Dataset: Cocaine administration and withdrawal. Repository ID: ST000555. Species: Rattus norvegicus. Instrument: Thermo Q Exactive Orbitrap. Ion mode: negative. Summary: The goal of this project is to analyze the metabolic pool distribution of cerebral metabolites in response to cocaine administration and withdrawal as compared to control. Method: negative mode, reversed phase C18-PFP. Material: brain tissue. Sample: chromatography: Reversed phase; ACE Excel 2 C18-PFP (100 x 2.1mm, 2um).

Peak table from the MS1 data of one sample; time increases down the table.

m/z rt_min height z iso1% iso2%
980.8 6.22 2.1e4 - - -
396.7 6.22 1.9e4 - - -
939.3 6.22 1.6e4 - - -
909.0 6.22 1.6e4 - - -
965.6 6.22 1.6e4 - - -
969.9 6.22 1.5e4 - - -
986.9 6.22 1.3e4 1 78 -
883.3 6.22 1.2e4 - - -
868.2 6.22 1.1e4 1 58 -
828.7 6.22 1.0e4 - - -
977.3 6.22 8.6e3 - - -
983.0 6.22 8.5e3 1 87 -
839.9 6.22 8.5e3 1 71 -
693.8 6.22 8.3e3 - - -
798.0 6.22 8.0e3 - - -
955.0 6.22 7.9e3 - - -
999.1 6.22 7.8e3 - - -
819.7 6.22 7.6e3 - - -
710.7 6.22 7.6e3 1 72 -
817.9 6.22 7.0e3 - - -
416.1 6.22 6.1e3 - - -
354.2 6.23 3.5e4 - - -
938.8 6.23 2.3e4 1 57 -
952.8 6.23 1.3e4 - - -
939.6 6.23 1.3e4 - - -
950.7 6.23 1.1e4 - - -
423.7 6.23 1.1e4 - - -
990.6 6.23 9.7e3 - - -
820.3 6.23 9.0e3 - - -
817.0 6.23 7.6e3 - - -
975.3 6.23 7.1e3 - - -
892.0 6.23 7.0e3 - - -
371.4 6.23 6.9e3 - - -
379.0 6.24 2.5e4 - - -
968.2 6.24 1.5e4 - - -
994.9 6.24 1.3e4 - - -
856.3 6.24 1.2e4 - - -
956.6 6.24 1.2e4 - - -
842.9 6.24 8.6e3 - - -
720.6 6.24 8.0e3 - - -
750.9 6.24 6.6e3 - - -
990.2 6.24 6.4e3 - - -
813.8 6.24 6.0e3 - - -
410.8 6.24 5.9e3 - - -
735.0 6.24 5.7e3 - - -
830.4 6.24 5.6e3 - - -
339.4 6.25 3.8e4 1 28 -
287.3 6.25 3.5e4 1 25 -
896.5 6.25 1.6e4 - - -
900.6 6.25 1.6e4 - - -
199.0 6.25 1.3e4 - - -
962.5 6.25 8.7e3 - - -
920.1 6.25 7.2e3 - - -
868.5 6.25 7.2e3 - - -
710.4 6.25 6.2e3 - - -
187.1 6.25 5.8e3 - - -
926.8 6.25 5.7e3 - - -
334.7 6.25 2.9e4 - - -
250.7 6.25 2.5e4 - - -
167.0 6.25 1.4e4 - - -
987.8 6.25 1.0e4 - - -
946.7 6.25 7.6e3 - - -
116.9 6.25 7.3e3 - - -
513.8 6.25 6.5e3 - - -
502.9 6.25 6.2e3 - - -
841.6 6.25 5.6e3 - - -
520.7 6.25 5.6e3 - - -
880.9 6.25 5.5e3 - - -
484.6 6.26 3.5e4 1 10 -
440.6 6.26 2.6e4 - - -
506.9 6.26 2.0e4 - - -
185.0 6.26 1.5e4 - - -
454.3 6.26 9.3e3 - - -
568.5 6.26 7.4e3 - - -
356.7 6.27 3.3e4 - - -
272.8 6.27 1.8e4 - - -
286.9 6.27 1.6e4 - - -
145.0 6.27 1.6e4 - - -
612.9 6.27 1.5e4 1 25 -
370.9 6.27 1.0e4 - - -
824.8 6.27 9.9e3 - - -
439.9 6.27 9.6e3 - - -
189.0 6.27 8.9e3 - - -
431.7 6.27 7.2e3 - - -
468.9 6.27 6.5e3 - - -
367.8 6.27 6.4e3 - - -
542.9 6.27 6.3e3 - - -
101.0 6.28 1.8e4 - - -
389.9 6.28 7.0e3 - - -
348.8 6.28 6.7e3 - - -
498.7 6.28 6.4e3 - - -
228.8 6.28 1.3e4 - - -
370.7 6.28 1.3e4 - - -
264.6 6.28 8.1e3 - - -
522.2 6.28 7.4e3 1 52 -
206.8 6.29 6.9e3 - - -
454.7 6.29 6.4e3 - - -
436.9 6.30 5.7e3 - - -
350.8 6.33 6.1e3 - - -
267.0 6.35 6.1e3 - - -
